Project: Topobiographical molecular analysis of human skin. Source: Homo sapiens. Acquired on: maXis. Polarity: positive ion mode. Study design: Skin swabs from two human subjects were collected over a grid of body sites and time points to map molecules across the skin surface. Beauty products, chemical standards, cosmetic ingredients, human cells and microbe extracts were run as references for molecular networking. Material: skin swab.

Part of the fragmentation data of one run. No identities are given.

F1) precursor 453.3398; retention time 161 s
strong (>30%): 453.3406
medium (5-30%): 113.1061 114.0909 120.9976 124.0410 124.1163 128.9828 138.0326 150.0610 153.0199 157.1023 165.0883 169.0638 173.0526 181.0519 187.0204 193.0830 226.1839 227.0865 227.1711 228.1527 241.1003 242.1170 253.1415 259.0593 266.9911 316.0888 341.2389 353.0290 362.1080 398.2266 408.2311 434.1707 435.3333 451.2213

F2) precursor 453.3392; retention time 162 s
strong (>30%): 453.3395
medium (5-30%): 96.0787 113.1066 114.0908 115.0881 120.0856 126.1356 136.0496 137.0602 150.0853 151.0386 155.0630 169.0664 181.0494 197.1347 209.1588 229.0906 241.0941 261.1339 284.0573 302.1737 310.1854 322.2548 323.2192 331.1234 360.1320 398.2265 435.3235 436.3351 445.2433
weak (<5%): 105.0300 167.0663 227.0788 245.1862 450.1964

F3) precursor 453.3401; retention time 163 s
strong (>30%): 453.3408
medium (5-30%): 114.0893 209.1621 228.1587 349.0507 435.3316 436.3383
weak (<5%): 96.0792 98.0916 113.1117 115.9749 116.0970 142.0368 149.0557 151.0319 159.0520 181.0475 182.1504 209.1107 226.1989 227.0861 230.0817 239.0825 245.0742 251.0707 253.0814 281.0695 283.1633 295.0723 309.0554 322.2513 347.1399 347.1523 374.1041 403.6725 436.0742

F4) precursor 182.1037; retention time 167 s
strong (>30%): 163.1319
medium (5-30%): 107.0696 164.1370 182.1042
weak (<5%): 96.9686 101.0955 108.0250 108.0704 110.0366 111.0483 118.9441 121.0589 123.0347 125.1373 128.0610 131.0341 135.0844 137.0580 141.9563 143.9650 145.0152 153.1257 154.0028 154.0825 154.1238 156.9828 159.0496 159.9693 163.0253 165.0893 165.1378 171.0342 171.0692 173.0526 180.0701 180.1566

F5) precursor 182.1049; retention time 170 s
strong (>30%): 163.1314
medium (5-30%): 107.0696 164.1341 182.1054
weak (<5%): 97.9671 101.0955 105.0291 105.0678 108.0745 121.1047 123.0819 125.0172 125.9839 128.0567 130.0780 138.0419 141.9562 142.0628 145.0140 145.1194 148.9719 149.0435 154.0751 160.0662 162.9672 165.0219 165.0860 166.1296 173.0656 173.1310 180.0981 180.1533

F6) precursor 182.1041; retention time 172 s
strong (>30%): 163.1320
medium (5-30%): 107.0692 164.1344 182.1056
weak (<5%): 105.0699 107.0477 108.0167 108.0748 110.0387 111.0127 113.0307 123.0869 123.1150 125.0599 126.0419 135.0890 139.9876 141.0528 141.1237 141.9566 145.0175 145.0692 149.0253 149.0462 152.0452 154.0724 154.1238 155.1027 157.0550 160.0793 163.0926 164.0274 165.1378 167.1023 169.0690 174.0899

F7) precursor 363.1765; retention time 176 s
strong (>30%): 105.0347 163.0725
medium (5-30%): 95.0420 106.0339 109.0980 110.0595 122.0341 136.0890 137.0563 161.0945 164.0748 165.0193 167.0020 167.0650 179.0750 183.1015 188.0823 191.0825 207.0602 208.9641 224.0035 230.0967 257.9820 260.0811 264.1100 273.1827 281.1528 282.0804 282.1137 290.1411 300.1208 303.1941 309.2022 318.0465 347.1922 348.1598

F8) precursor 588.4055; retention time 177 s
strong (>30%): 588.4071
medium (5-30%): 129.0347 151.0392 245.0673 278.1937 325.1020 377.1057 428.7319 495.2103 570.4045 586.6278
weak (<5%): 121.1047 137.0579 152.0402 173.9901 185.1139 195.0605 209.1653 229.1146 229.1869 233.1406 253.1383 274.9337 279.0100 307.1046 325.0769 333.1633 363.0430 365.1348 369.0950 390.0718 400.1570 497.1367 529.0125 559.7222 572.2753

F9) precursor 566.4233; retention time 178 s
strong (>30%): 566.4249
medium (5-30%): 96.0798 113.1034 114.0901 129.0641 137.0556 171.0524 185.1112 208.1803 209.0520 209.1646 226.1883 227.1764 245.1893 295.0723 305.1406 322.2441 323.2328 337.1022 338.1112 341.0920 343.1034 380.1775 394.1308 549.1937 564.1996
weak (<5%): 205.0733 212.1056 217.0390 227.1178 285.1339 321.1565 366.1446 415.0521 527.1758 547.1771

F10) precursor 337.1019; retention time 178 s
strong (>30%): 337.1028
medium (5-30%): 164.0987 335.1549
weak (<5%): 120.0808 160.0792 163.1120 166.0835 179.0990 181.0554 192.1035 195.0772 203.0998 205.0425 213.0680 225.1625 227.0579 227.1238 239.2331 243.1266 257.2449 279.0300 297.1627 319.1431 334.1984

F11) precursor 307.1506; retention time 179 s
strong (>30%): 307.1510
medium (5-30%): 128.0610 131.0480 136.0705 147.9762 155.1082 160.9860 175.1098 193.0415 201.1098 203.1451 209.1580 219.0882 225.0193 228.0656 242.1293 247.0861 261.0406 263.0811 263.1586 265.0385 272.2666 273.1681 286.0948 288.2004 289.1440 291.0927 305.1367

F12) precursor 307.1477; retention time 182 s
strong (>30%): 307.1492
medium (5-30%): 100.0408 118.9961 150.0610 173.0526 176.0707 185.0491 188.0551 189.0925 196.1756 212.0941 213.0710 215.0636 229.1960 235.0358 237.0426 240.1166 245.0722 251.2031 252.1641 253.1447 261.1018 263.0845 265.0455 266.1407 277.1072 282.0570 285.0567 290.1682 291.2292 299.1092 305.1340
weak (<5%): 189.1123 287.0950

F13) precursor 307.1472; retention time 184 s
strong (>30%): 307.1512
medium (5-30%): 107.0456 109.0294 114.0878 117.0895 123.0797 129.0528 145.1050 155.1002 163.0358 177.0429 181.1245 184.1306 189.0898 201.1298 203.0857 213.0419 213.0768 223.1206 237.1007 238.0722 245.1115 247.0327 248.1651 257.0951 271.1982 273.1593 275.0128 284.8788 287.1147 289.1362 302.2774 305.1347 305.1773

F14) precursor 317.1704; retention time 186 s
strong (>30%): 105.0321 106.0380 107.0479 149.0583
medium (5-30%): 76.9562 91.0531 95.0458 105.0688 107.0888 108.0519 109.0668 119.0872 130.0712 131.0457 133.0628 147.0779 148.0826 152.0794 167.1433 169.1025 187.1075 205.1193 219.0724 223.1278 228.0235 239.1224 243.0676 251.1053 263.0231 281.1613 284.0471 299.1468 300.1311 301.1687 309.1567 315.0962

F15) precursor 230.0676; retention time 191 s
strong (>30%): 105.0328 149.0591 211.0956
medium (5-30%): 106.0344 150.0621 206.0887 211.1282 212.0959 213.1026 213.1494 230.0700
weak (<5%): 100.9896 116.9985 128.9520 151.1321 163.9397 172.1124 179.0018 186.9580 189.0734 191.1074 192.1422 195.0912 197.1124 204.9657 205.1166 205.8947 210.0688 210.1183 215.0228

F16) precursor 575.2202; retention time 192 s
strong (>30%): 365.1352 366.1369
medium (5-30%): 233.0778 363.0325 367.1464 381.0411
weak (<5%): 135.1144 137.0568 160.9911 197.0064 197.0399 209.0275 209.1194 215.0228 226.1123 228.0356 228.1347 231.0811 237.1651 245.1396 249.0430 263.1217 264.0464 267.0627 281.1482 285.0580 323.1693 327.1476 367.2252 374.6736 381.2289 413.0942 424.1748 433.2889 555.1879 560.3435

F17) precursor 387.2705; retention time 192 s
strong (>30%): 205.1294
medium (5-30%): 101.0595 105.0332 133.0677 137.0570 158.0207 164.0733 175.0723 178.1159 181.0456 182.0565 198.1382 207.0603 207.1339 209.1194 221.1620 223.0583 227.0849 227.1191 233.0759 238.0630 257.0282 261.0665 282.0789 283.0998 284.1445 296.0635 309.0625 311.0475 349.1103 349.2403 351.2383 355.1150 364.1995 369.1388 385.2221

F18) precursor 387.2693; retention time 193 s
strong (>30%): 205.1294 206.1329
medium (5-30%): 96.9980 110.0366 117.0007 123.0401 129.0665 149.0594 156.1370 164.1090 171.0733 175.0848 178.9954 181.0469 183.0963 185.0816 187.0750 197.0115 207.1349 210.1184 221.0557 229.0276 231.0872 232.0856 233.0802 234.0160 235.1335 245.1304 275.1977 280.0923 282.0760 283.0884 284.0809 284.1212 295.0574 339.1013

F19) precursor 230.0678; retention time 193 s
strong (>30%): 149.0589 211.0960 230.0688
medium (5-30%): 105.0327 106.0363 150.0620 212.0973
weak (<5%): 107.0395 117.0013 131.9669 145.9277 147.9811 152.0648 155.1077 158.0607 159.0740 160.9908 163.9383 168.9837 179.0000 183.0989 185.9671 195.0384 197.0113 198.1298 202.0957 207.0532 211.1313 213.1020 215.0218 216.0210 216.1087 217.0127 220.1077 221.0698

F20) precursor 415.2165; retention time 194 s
strong (>30%): 233.0774
medium (5-30%): 205.1275 206.1344 234.0824
weak (<5%): 97.0665 110.0720 127.0461 127.1089 130.1302 135.1121 136.9509 167.0716 188.0742 199.1301 201.0763 205.0853 207.0889 209.1511 212.0450 215.1074 229.0847 230.0728 232.2916 234.2836 235.0782 235.1304 265.0132 273.0759 273.1073 277.0907 287.2260 291.0936 315.1247 349.1140 378.2651 381.2367

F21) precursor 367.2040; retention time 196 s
strong (>30%): 365.1334 367.2070
medium (5-30%): 309.1689 365.1915
weak (<5%): 99.0430 125.0973 138.9873 173.1311 184.0740 185.1100 187.0613 193.0830 195.0966 204.0360 207.1003 215.0898 217.0771 221.1531 223.1266 224.0660 227.0879 234.1132 235.1284 249.1465 251.1229 252.2661 263.1941 293.1392 308.1230 315.1917 333.2033 339.1744 341.2499 349.1935 361.0911 365.0233

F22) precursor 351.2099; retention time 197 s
strong (>30%): 351.2133
medium (5-30%): 100.1124 142.0795 153.0889 165.0858 182.0727 184.0849 192.9919 199.0712 208.0972 210.1587 223.1326 226.1213 227.1718 233.1560 235.0846 267.9927 272.1126 273.1861 300.1348 308.1300 333.1200 333.2034 339.1378 341.0995 342.2608 345.2281 349.1636 349.1947

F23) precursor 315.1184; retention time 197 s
strong (>30%): 105.0326 149.0583 313.1596
medium (5-30%): 101.0536 106.0389 107.0879 116.0585 131.0481 142.0771 143.1051 144.0819 149.1200 150.0618 150.9855 151.0662 158.1179 167.0458 170.0684 171.0785 177.0889 190.0754 195.0968 204.0900 211.0719 212.0768 224.0750 226.1003 232.0613 241.0840 263.1587 272.0569 279.1353 280.1394 281.2463 297.1476 302.1497

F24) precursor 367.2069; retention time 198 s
strong (>30%): 365.1343
medium (5-30%): 251.1238 309.1658 365.1898 365.2270 367.2079
weak (<5%): 99.0396 111.0407 123.0820 157.0625 167.0713 175.1118 183.0317 186.0051 192.0954 193.1175 195.1002 203.0659 205.1166 223.0927 228.1138 229.0729 232.0886 233.1203 258.9987 261.1404 268.0904 282.0772 284.2082 294.0659 307.1321 313.1655 337.6859 338.7462 349.1976 364.1199

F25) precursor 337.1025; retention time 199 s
strong (>30%): 337.1022
medium (5-30%): 335.1816
weak (<5%): 109.1022 110.0345 114.0985 116.0542 131.0458 135.0798 151.0051 157.0625 158.9869 171.0316 182.0458 190.0726 193.1605 222.0410 243.0753 244.1104 254.8558 261.0880 263.0942 267.1569 276.0921 279.1298 289.0653 289.1275 303.1804 307.1780 313.1057 315.1447 319.0899 321.2173 322.3157 323.1371 331.1561 335.2279

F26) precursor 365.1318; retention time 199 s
strong (>30%): 365.1348
medium (5-30%): 251.1230
weak (<5%): 133.1022 149.0213 153.0520 173.1023 193.0831 195.1217 201.0397 209.1195 215.1423 217.1182 218.1212 225.1059 229.0666 235.9817 246.1992 247.0734 254.8749 266.1051 275.0954 276.1120 288.1365 293.1408 305.1013 309.1644 309.2024 317.1396 330.1438 333.1998 336.0584 345.1357 347.1417 347.2109 363.1819 363.2242

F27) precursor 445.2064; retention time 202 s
strong (>30%): 347.1327 445.2064
medium (5-30%): 120.0786 123.0819 132.9737 133.0173 138.9122 147.0320 151.0075 155.0383 157.0176 159.0302 183.1015 185.0089 187.0271 221.1146 223.0701 231.1263 239.0948 249.1464 259.0853 275.0761 279.0798 297.1044 302.1654 303.0868 311.1561 313.1575 330.6713 344.1206 348.1517 350.2032 373.1665 381.1822 420.1795 443.1143

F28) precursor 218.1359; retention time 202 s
strong (>30%): 201.1105
medium (5-30%): 95.0846 105.0320 111.0431 129.0535 137.0947 147.0635 176.0813 183.1012 195.0800 202.1142 203.1128
weak (<5%): 101.0555 110.0804 112.0436 115.0527 125.0995 129.0845 130.0554 139.0107 149.0569 150.1317 151.0735 157.0132 160.1145 171.0160 172.1124 175.0750 184.0875 190.1548 199.0740 202.0812 215.0315 216.1233

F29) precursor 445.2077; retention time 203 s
strong (>30%): 347.1340 445.2093
medium (5-30%): 113.9711 119.0851 123.0488 132.0788 133.0173 136.0798 139.0013 141.0174 145.0165 151.1077 156.0922 159.0287 173.0422 185.0114 185.0653 187.0314 188.0033 191.0551 203.0219 221.0353 229.1719 257.0627 259.0804 275.0775 301.1483 302.1591 303.1619 310.1493 329.1242 344.0875 348.1447 391.2549 393.2237 443.1161

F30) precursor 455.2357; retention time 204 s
strong (>30%): 310.1527
medium (5-30%): 183.0776 229.0892 257.0675 275.0782 311.1570
weak (<5%): 129.0240 129.0562 165.0671 174.0730 183.1002 185.0095 193.0584 201.1133 202.0667 203.0687 221.0294 238.0941 241.0703 258.0731 259.0860 274.1249 276.0812 279.0725 293.0946 312.1515 329.1248 347.1348 359.0992 385.1123 453.2794 453.3410

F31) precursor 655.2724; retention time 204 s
strong (>30%): 275.0802 313.1595 365.1018
medium (5-30%): 129.0227 147.0304 203.0234 231.0931 241.0723 251.1198 257.0666 259.0865 276.0829 293.0855 309.1115 314.1637 329.1242 345.2207 347.1357 351.8683 353.1001 362.2595 363.1690 364.2033 365.1899 366.1079 366.2002 367.0968 367.2135 368.1030 368.2110 383.1102 461.6695 486.2173 511.1882 652.3091 655.2646

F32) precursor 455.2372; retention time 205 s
strong (>30%): 310.1532
medium (5-30%): 147.0490 193.0582 201.1117 229.0931 257.0674 275.0797 309.1673 311.1577 312.1474 347.1367 435.2692 453.2799
weak (<5%): 123.0135 129.0497 138.0396 156.0549 165.0704 174.0715 185.0120 221.0329 239.0671 274.1188 276.0818 284.1276 293.0910 301.1309 309.9893 314.1371 329.1234 349.1547 413.1651 433.6945 436.2445 452.3995 453.3475

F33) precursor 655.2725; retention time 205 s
strong (>30%): 313.1593 365.1035
medium (5-30%): 98.0660 133.0631 137.0626 159.0420 169.0159 181.0450 191.1018 192.1201 213.0710 226.0793 237.0670 257.0684 259.0881 262.1469 273.1729 275.0778 314.1609 365.2297 366.1028 366.1370 367.0988 367.1636 367.2127 385.1127 387.9622 390.9009 397.2393 415.4978 458.9352 516.3358 528.3359 558.6785 652.3088 653.2197

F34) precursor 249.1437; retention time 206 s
strong (>30%): 249.1454
medium (5-30%): 123.0731 125.0928 133.0516 137.0812 139.0740 145.1050 149.1297 175.1102 176.1525 178.0734 179.0670 185.0733 188.0632 189.0898 201.0424 201.1157 202.0656 207.0516 207.0954 207.1403 208.1229 209.0734 210.0490 211.9840 217.1444 219.0441 221.0306 223.0256 229.0879 231.1626 232.1036 246.9764 247.0854 247.1294

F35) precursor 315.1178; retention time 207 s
strong (>30%): 105.0333 149.0573 313.1625
medium (5-30%): 104.9353 107.0483 115.0763 134.0395 147.1140 150.0628 159.1147 177.0902 179.1042 214.1140 229.9972 253.0908 264.1625 272.1977 275.0853 277.1699 280.1302 281.1794 282.2539
weak (<5%): 106.0328 125.0972 133.0677 151.0410 151.1076 187.0340 187.0584 187.1075 196.1199 203.1394 210.9720 247.1107 283.1465 297.2015

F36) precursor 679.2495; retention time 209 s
strong (>30%): 337.1017 365.1337 366.1378
medium (5-30%): 103.0538 111.0712 123.0840 131.0867 152.9830 187.1073 243.0520 247.0044 261.1580 269.1459 277.0970 297.1145 313.2039 335.1511 337.1942 338.1083 349.2363 363.1760 367.2088 367.8622 393.1996 401.1677 406.1527 425.9985 461.2762 482.2968 522.3025 525.0551 570.2223 596.8514 617.8508 633.2172 662.0074

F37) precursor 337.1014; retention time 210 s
strong (>30%): 337.1033
medium (5-30%): 335.1815
weak (<5%): 98.9737 101.0115 108.0538 117.0178 157.1022 167.0688 179.0617 183.0691 185.2140 189.1252 191.1045 194.0427 211.0629 211.1280 218.0770 247.1482 251.0958 254.1420 257.1555 257.2480 265.0875 275.0811 275.1545 285.1002 286.1553 292.0473 295.0859 297.3100 299.0712 303.6996 319.1181 319.1500 326.1136 327.0837

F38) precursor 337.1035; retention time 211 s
strong (>30%): 337.1039
medium (5-30%): 335.1820
weak (<5%): 129.0934 144.0603 147.0393 152.0598 161.0793 164.0706 167.1433 183.0989 189.1280 222.1119 224.1254 247.0169 247.0638 249.0365 259.1168 265.2493 293.1288 295.1849 305.0385 317.1128 319.2237 321.1813 335.1198 335.2349

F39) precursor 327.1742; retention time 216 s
strong (>30%): 327.1758
medium (5-30%): 209.1150 267.2697 285.2755 303.2895
weak (<5%): 99.0767 103.0753 121.0588 122.0721 123.0787 128.0632 135.1144 139.0036 139.0716 141.1290 157.9757 172.0523 177.0641 186.0782 195.0411 205.1526 209.1604 219.1471 221.0260 223.1326 243.1638 243.2312 253.1637 266.0985 285.1943 286.2822 308.3149 309.2037 309.2302 325.1721 325.1948

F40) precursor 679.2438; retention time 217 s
strong (>30%): 337.1038 365.1344
medium (5-30%): 338.1051 363.1663 365.1863 366.1390 393.2354 679.2361
weak (<5%): 115.0518 131.0867 133.0631 163.0663 173.1311 177.0482 185.1035 211.1339 219.1501 233.1104 245.1520 289.1362 326.1856 334.2021 341.1508 351.1840 366.1924 367.1460 377.2111 426.0880 441.1375 451.2543 479.9510 527.7787 528.1350 545.0782 626.1417 672.3092
